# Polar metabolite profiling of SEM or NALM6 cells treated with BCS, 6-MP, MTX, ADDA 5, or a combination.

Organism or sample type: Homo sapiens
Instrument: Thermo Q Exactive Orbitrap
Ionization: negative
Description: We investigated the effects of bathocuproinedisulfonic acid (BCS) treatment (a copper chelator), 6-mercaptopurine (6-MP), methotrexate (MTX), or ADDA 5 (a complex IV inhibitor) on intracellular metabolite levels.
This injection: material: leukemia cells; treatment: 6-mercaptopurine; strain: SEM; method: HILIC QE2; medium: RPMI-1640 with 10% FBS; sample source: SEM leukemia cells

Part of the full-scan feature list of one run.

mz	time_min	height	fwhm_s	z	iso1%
795.940	5.45	2.9e6	10	-	-
309.985	5.47	1.2e7	93	-	-
261.996	5.47	1.3e7	51	-	-
395.000	5.47	7.2e6	87	-	-
395.171	5.47	6.1e6	7	-	-
228.997	5.47	3.0e6	16	-	-
257.877	5.47	2.7e6	7	-	-
76.748	5.47	2.3e6	75	-	-
394.766	5.49	2.5e6	7	-	-
230.990	5.50	4.3e7	110	-	-
87.997	5.50	6.3e6	14	-	-
174.003	5.50	3.6e6	28	-	-
217.987	5.52	1.3e7	110	-	-
257.955	5.52	4.4e6	12	-	-
394.916	5.52	2.5e6	13	-	-
258.978	5.54	1.0e7	49	-	-
197.988	5.54	1.5e8	123	-	-
273.976	5.54	7.1e7	111	1	16
301.011	5.54	6.3e6	30	-	-
134.008	5.54	5.8e6	64	-	-
232.994	5.54	5.3e6	14	-	-
261.974	5.54	5.2e6	9	-	-
207.983	5.54	3.2e6	9	-	-
257.970	5.57	2.3e7	104	-	-
154.986	5.57	1.1e7	124	-	-
304.978	5.57	1.0e7	107	-	-
175.011	5.57	8.7e6	106	-	-
202.988	5.57	4.6e6	91	-	-
200.014	5.57	3.6e6	28	-	-
173.008	5.57	2.6e6	7	-	-
395.016	5.59	2.7e6	13	-	-
201.993	5.59	1.2e7	106	-	-
794.938	5.59	1.1e7	54	-	-
258.095	5.59	8.0e6	6	-	-
395.180	5.59	4.9e6	6	-	-
395.008	5.59	4.3e6	58	-	-
152.986	5.59	3.6e6	13	-	-
259.971	5.59	3.4e6	4	-	-
307.132	5.59	2.8e6	6	-	-
791.944	5.62	1.5e8	65	-	-
